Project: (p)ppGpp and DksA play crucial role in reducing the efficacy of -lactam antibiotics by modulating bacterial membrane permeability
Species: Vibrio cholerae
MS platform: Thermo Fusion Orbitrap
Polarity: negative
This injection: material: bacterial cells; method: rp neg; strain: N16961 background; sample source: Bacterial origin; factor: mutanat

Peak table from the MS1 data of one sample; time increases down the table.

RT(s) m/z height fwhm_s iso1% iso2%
162 275.010 4.6e4 9 - -
164 146.966 8.4e5 81 - -
164 75.009 2.5e5 177 3 -
164 256.955 5.7e4 149 - -
166 93.008 4.6e4 28 - -
175 243.899 4.6e4 46 - -
176 257.078 4.5e5 16 11 1
184 611.145 1.0e5 27 24 8
192 158.978 4.8e4 32 - -
194 207.837 5.3e4 80 - -
194 205.840 5.2e4 78 - -
194 102.957 4.6e4 44 - -
196 217.866 4.2e4 83 - -
196 265.851 4.1e4 147 - -
201 158.978 5.0e4 14 - -
203 248.961 4.0e4 83 - -
205 145.051 8.7e4 9 6 -
207 257.078 5.0e4 11 12 -
208 215.868 6.0e4 85 - -
210 219.845 5.2e4 83 - -
214 282.085 7.1e5 7 11 -
214 350.072 8.4e4 7 12 -
214 345.080 6.1e4 7 - -
214 367.062 4.0e4 7 - -
217 273.073 7.9e4 9 14 -
217 227.067 4.3e4 7 - -
219 102.957 4.8e4 27 - -
222 378.098 6.3e4 7 15 -
222 119.947 4.0e4 14 - -
224 187.861 8.9e4 81 - -
224 158.978 5.5e4 21 - -
226 145.051 7.2e5 7 6 -
226 213.038 8.1e4 7 - -
226 162.839 5.7e4 28 - -
226 160.842 5.7e4 37 - -
226 189.858 5.5e4 83 - -
226 259.130 5.2e4 7 - -
230 524.627 2.8e5 12 46 -
230 174.956 1.9e5 150 - -
230 129.976 1.2e5 127 - -
230 180.973 5.5e4 126 - -
230 119.947 4.1e4 7 - -
231 312.095 9.3e5 5 - -
231 329.085 2.6e5 5 - -
231 302.066 1.5e5 5 - -
231 134.047 7.9e4 7 - -
233 245.114 3.0e5 7 - -
233 147.066 2.8e5 7 - -
233 352.051 1.1e5 9 - -
233 403.049 9.4e4 9 - -
235 267.074 1.8e7 7 11 1
235 535.155 2.3e6 5 21 -
235 330.069 9.6e5 9 11 -
235 335.061 7.2e5 9 11 -
235 303.050 4.0e5 7 10 32
235 268.071 2.2e5 7 - -
235 135.031 8.0e4 7 - -
235 313.079 7.0e4 5 - -
235 325.032 5.5e4 9 - -
237 282.085 8.5e6 9 11 1
237 550.165 1.5e6 7 20 -
237 328.090 6.2e5 9 12 -
237 596.171 4.1e5 7 - -
237 613.161 1.9e5 7 - -
237 572.147 1.8e5 7 - -
237 283.082 1.3e5 5 - -
237 150.042 6.0e4 5 - -
238 350.072 5.3e5 7 12 -
238 345.080 3.9e5 9 11 -
238 318.061 2.6e5 9 - -
238 259.046 1.2e5 7 - -
238 427.007 8.8e4 7 - -
238 320.058 8.3e4 7 - -
238 367.062 6.5e4 7 - -
238 340.043 4.5e4 7 - -
238 602.157 4.2e4 5 - -
240 418.059 6.0e4 7 - -
242 438.584 1.0e5 12 33 -
244 235.926 3.5e5 156 - -
244 373.100 6.3e4 5 - -
244 96.960 5.1e4 39 - -
244 189.858 4.4e4 19 - -
244 215.869 4.1e4 25 - -
246 203.056 6.2e4 7 - -
246 219.845 4.6e4 27 - -
246 202.072 4.2e4 9 - -
247 251.079 7.2e5 5 - -
247 87.009 8.0e4 289 - -
247 319.066 7.3e4 9 - -
247 231.045 6.9e4 5 - -
249 303.084 1.4e5 5 - -
249 257.078 1.4e5 5 - -
249 320.074 7.0e4 5 - -
249 239.903 5.0e4 149 - -
249 374.087 4.6e4 9 - -
251 288.157 8.2e4 7 - -
251 146.938 5.5e4 23 - -
253 560.145 9.3e4 9 36 -
253 101.024 4.2e4 62 - -
254 588.656 2.1e5 9 49 -
256 244.083 2.0e5 7 - -
258 283.069 2.0e5 5 - -
260 595.664 3.0e6 9 49 -
260 261.055 4.1e5 7 10 -
260 606.655 2.5e5 9 50 -
260 622.120 2.2e5 9 51 -
260 283.037 6.9e4 7 - -
260 806.343 6.7e4 5 27 -
260 257.819 6.6e4 25 - -
260 255.822 6.4e4 25 - -
260 617.646 6.3e4 11 49 -
261 187.861 8.8e4 28 - -
261 162.839 5.9e4 27 - -
263 274.093 4.0e6 7 12 1
263 342.081 2.8e5 5 - -
263 359.071 7.0e4 5 - -
263 410.068 6.7e4 5 - -
263 93.008 5.1e4 87 - -
265 337.089 4.2e5 7 - -
265 735.306 7.6e4 7 - -
265 232.059 4.2e4 7 - -
267 165.032 5.3e4 9 - -
267 584.174 4.0e4 12 51 -
269 320.074 2.3e5 7 - -
269 303.084 2.2e5 7 - -
269 119.947 5.0e4 34 - -
269 230.103 4.1e4 7 - -
272 382.551 6.6e4 23 27 -
274 160.842 5.7e4 115 - -
274 286.177 4.2e4 5 - -
276 806.343 2.3e5 7 35 11
276 80.975 8.0e4 197 - -
276 296.100 7.2e4 7 - -
277 217.119 5.2e4 7 - -
281 190.928 8.6e4 362 - -
281 523.169 6.6e4 7 29 -
284 101.024 5.0e4 75 - -
286 259.130 2.2e5 9 11 -
286 146.938 5.7e4 32 - -
286 535.085 5.4e4 16 41 -
286 258.146 4.8e4 9 - -
290 686.142 9.2e4 7 - -
293 357.089 6.2e4 5 - -
295 218.103 6.5e5 7 11 -
295 231.135 1.1e5 7 - -
295 93.008 5.1e4 32 - -
297 185.046 4.1e5 7 - -
297 141.056 2.7e5 7 - -
297 97.066 1.8e5 5 - -
297 207.027 1.2e5 5 - -
300 259.130 6.0e4 7 - -
304 119.947 6.5e4 42 - -
306 454.032 4.1e4 9 30 -
307 324.095 1.6e6 5 13 -
307 392.083 1.9e5 5 - -
307 387.091 1.0e5 5 - -
307 176.039 8.1e4 7 6 -
307 360.072 6.8e4 5 - -
307 370.101 6.6e4 5 - -
307 93.008 4.8e4 12 - -
307 409.073 4.5e4 5 - -
307 460.070 4.2e4 5 - -
309 717.295 8.6e4 5 34 -
309 229.156 4.7e4 5 - -
311 309.084 6.4e5 5 12 -
311 149.028 1.9e5 7 - -
311 377.072 6.4e4 5 - -
311 227.140 5.0e4 7 - -
316 728.229 1.6e5 7 - -
316 102.957 6.0e4 92 - -
316 117.056 4.7e4 5 - -
318 91.003 5.0e6 599 - -
320 145.051 8.3e4 9 6 -
322 115.921 5.6e4 103 - -
325 271.070 6.8e4 5 - -
329 229.156 4.9e4 7 - -
332 726.213 9.2e4 7 - -
332 146.939 5.1e4 193 - -
334 547.064 1.7e5 7 42 -
336 227.020 8.5e5 5 9 16
336 183.030 1.6e5 5 - -
336 249.002 1.0e5 5 - -
336 162.839 4.4e4 71 - -
338 128.017 7.2e4 11 - -
338 342.088 5.6e4 5 - -
345 191.946 4.5e4 112 - -
347 221.947 7.3e4 278 - -
350 229.156 1.4e5 7 - -
350 115.921 5.5e4 16 - -
352 340.126 1.6e5 7 - -
352 357.117 6.0e4 5 - -
352 207.931 5.8e4 11 - -
352 330.098 4.0e4 7 - -
355 137.024 4.3e4 5 - -
364 784.150 1.9e5 7 33 7
364 183.066 9.0e4 18 9 -
368 344.183 9.2e4 7 - -
375 165.019 4.4e4 11 - -
375 598.161 4.4e4 5 - -
384 111.020 7.5e4 300 - -
386 227.013 5.6e4 7 - -
386 93.008 5.2e4 307 - -
396 455.098 6.1e5 7 20 -
398 207.931 5.0e4 50 - -
403 243.172 1.5e5 9 13 -
412 119.947 7.3e4 105 - -
428 421.137 1.1e5 5 15 -
428 375.131 4.3e4 7 - -
430 207.012 8.0e4 9 10 -
430 401.241 6.8e4 7 - -
430 130.944 4.4e4 25 - -
433 358.199 7.5e4 7 - -
440 588.253 8.3e4 5 55 -
449 119.947 8.1e4 43 - -
453 146.966 1.5e6 314 - -
453 80.975 7.5e4 28 - -
455 115.921 8.1e4 103 - -
458 180.989 4.3e4 18 - -
467 173.082 1.8e5 7 10 -
467 244.986 1.1e5 30 - -
469 514.325 8.4e4 5 29 -
472 180.989 6.1e4 30 - -
474 171.066 9.0e4 9 - -
479 191.946 5.6e4 213 - -
487 360.130 1.6e5 9 - -
487 276.992 1.5e5 53 - -
487 291.007 1.2e5 60 8 -
487 485.204 1.2e5 9 24 -
488 343.140 2.8e6 7 17 -
488 297.135 4.4e5 7 - -
488 333.111 3.4e5 7 - -
488 335.108 1.0e5 11 - -
488 192.989 4.6e4 51 - -
488 183.005 4.3e4 5 - -
488 261.135 4.1e4 11 - -
490 137.024 8.0e5 7 - -
490 222.002 2.5e5 7 - -
492 212.996 5.2e4 30 - -
494 218.986 4.7e4 18 - -
494 231.006 4.5e4 27 - -
495 174.956 3.1e5 348 4 -
501 262.976 5.3e4 11 - -
502 187.098 7.2e5 7 9 -
502 247.001 1.2e5 23 5 6
502 228.991 1.0e5 18 - -
502 209.080 8.2e4 7 - -
502 241.011 6.5e4 32 - -
504 245.002 8.2e4 23 - -
504 171.103 6.3e4 9 - -
504 145.087 5.4e4 9 - -
511 273.017 4.8e4 96 - -
513 323.014 8.4e4 68 - -
513 197.963 3.9e4 245 - -
515 279.007 7.4e4 20 - -
517 308.998 2.1e5 34 8 -
517 337.029 4.0e4 62 - -
518 355.020 8.6e4 55 - -
520 294.982 2.0e5 11 7 -
520 230.986 7.8e4 16 - -
520 265.951 5.0e4 224 - -
522 262.992 9.2e4 20 - -
522 232.985 4.3e4 11 - -
524 264.992 4.5e5 11 5 3
526 341.004 1.6e5 41 - -
526 296.998 1.5e5 11 - -
526 201.113 1.1e5 9 - -
526 368.999 5.3e4 50 - -
527 310.997 6.8e4 14 - -
527 387.026 6.5e4 50 - -
527 248.997 5.4e4 14 - -
527 238.995 5.3e4 21 - -
529 246.981 1.2e5 14 - -
531 333.938 6.3e4 151 - -
531 312.973 4.1e4 9 - -
533 129.976 2.7e5 323 - -
533 358.995 1.5e5 36 - -
533 373.010 1.4e5 50 9 -
533 310.931 5.6e4 197 - -
533 306.919 5.1e4 130 - -
533 401.006 4.1e4 46 - -
534 326.989 1.6e5 39 - -
534 242.944 1.0e5 249 - -
534 119.947 9.6e4 105 - -
534 386.990 4.3e4 43 - -
536 748.174 6.5e5 7 46 11
536 746.179 7.0e4 7 - -
536 378.919 5.8e4 142 - -
536 281.003 4.3e4 20 - -
538 245.002 6.2e4 12 - -
538 226.966 5.4e4 171 - -
538 418.996 4.0e4 48 - -
540 391.001 1.7e5 41 8 -
540 405.017 1.1e5 44 - -
540 253.108 6.0e4 7 - -
540 320.998 5.3e4 52 - -
542 344.979 8.2e4 14 - -
542 306.998 5.3e4 37 - -
542 361.010 5.2e4 32 - -
542 343.004 4.6e4 9 - -
543 251.093 1.9e5 7 - -
543 256.986 1.3e5 9 - -
543 259.001 9.6e4 11 - -
543 280.983 6.1e4 11 - -
543 278.987 4.7e4 23 - -
545 423.007 1.2e5 39 10 -
545 262.992 8.2e4 9 - -
545 300.992 4.2e4 44 - -
545 356.999 4.1e4 39 - -
545 451.039 4.0e4 46 - -
547 376.985 9.8e4 28 - -
549 282.982 1.2e5 11 - -
549 440.998 1.0e5 41 - -
549 384.936 7.7e4 117 - -
549 437.023 7.1e4 45 - -
549 328.988 5.9e4 11 - -
549 379.001 5.8e4 34 - -
549 353.004 4.4e4 64 - -
549 374.990 4.4e4 36 - -
550 455.014 8.6e4 45 11 -
550 238.932 6.2e4 137 - -
550 305.003 5.8e4 43 - -
550 346.994 4.9e4 21 - -
550 385.010 4.3e4 55 - -
550 294.982 4.0e4 11 - -
552 314.989 2.4e5 9 - -
552 248.961 2.2e5 165 5 -
552 274.976 1.3e5 9 - -
552 408.992 9.8e4 41 - -
552 360.994 6.0e4 9 - -
552 452.923 5.2e4 109 - -
552 483.009 4.1e4 52 - -
554 193.087 6.9e5 7 - -
554 316.948 1.4e5 135 - -
556 253.145 4.2e5 7 - -
556 251.093 2.2e5 7 - -
556 207.103 2.2e5 7 - -
556 322.994 7.4e4 45 - -
556 403.001 4.5e4 55 - -
556 324.989 4.5e4 30 - -
558 487.020 8.6e4 45 15 -
558 370.995 5.8e4 53 - -
558 338.989 5.5e4 45 - -
558 325.009 4.7e4 27 - -
558 501.035 4.5e4 45 - -
558 318.982 4.2e4 37 - -
559 469.029 5.9e4 43 - -
559 350.989 4.7e4 53 - -
561 505.010 1.0e5 43 14 -
561 473.004 9.0e4 48 - -
561 519.026 5.9e4 46 - -
561 458.989 5.8e4 41 - -
561 343.000 5.7e4 30 - -
561 435.007 5.1e4 50 - -
561 337.009 4.3e4 36 - -
561 500.999 4.3e4 53 - -
561 298.993 4.2e4 16 - -
561 334.993 4.1e4 52 - -
561 415.001 4.0e4 50 - -
563 102.957 1.1e5 277 - -
563 355.000 7.4e4 32 - -
563 394.976 4.0e4 14 - -
567 420.251 8.2e6 7 25 -
567 374.245 1.3e6 5 22 -
567 410.222 4.4e5 5 - -
567 412.219 1.3e5 5 - -
567 506.197 7.8e4 7 - -
568 321.211 4.5e4 23 - -
570 480.310 1.6e5 18 24 -
570 555.007 7.4e4 45 - -
570 490.995 6.2e4 48 - -
570 396.991 5.2e4 30 - -
570 452.998 4.7e4 52 - -
570 517.011 4.0e4 52 - -
572 309.171 1.2e5 5 - -
572 537.017 7.5e4 45 - -
572 485.004 5.5e4 50 - -
572 467.014 4.4e4 52 - -
574 293.176 1.8e6 7 17 -
574 361.163 1.9e5 7 - -
574 523.001 7.5e4 46 - -
574 569.023 6.3e4 43 - -
574 551.032 4.6e4 50 - -
574 392.997 4.4e4 34 - -
574 388.986 4.1e4 52 - -
574 535.001 4.1e4 45 - -
575 180.973 9.7e4 352 - -
575 360.990 5.9e4 18 - -
575 572.998 5.5e4 37 - -
575 583.039 4.4e4 46 - -
577 447.135 5.7e5 7 - -
577 372.990 7.2e4 27 - -
577 356.979 4.1e4 43 - -
579 285.126 1.8e5 7 - -
579 601.029 6.6e4 39 - -
579 340.984 5.9e4 34 - -
579 540.992 4.4e4 46 - -
581 651.026 5.8e4 32 - -
581 633.036 4.6e4 34 - -
581 549.017 4.3e4 46 - -
581 437.003 4.1e4 32 - -
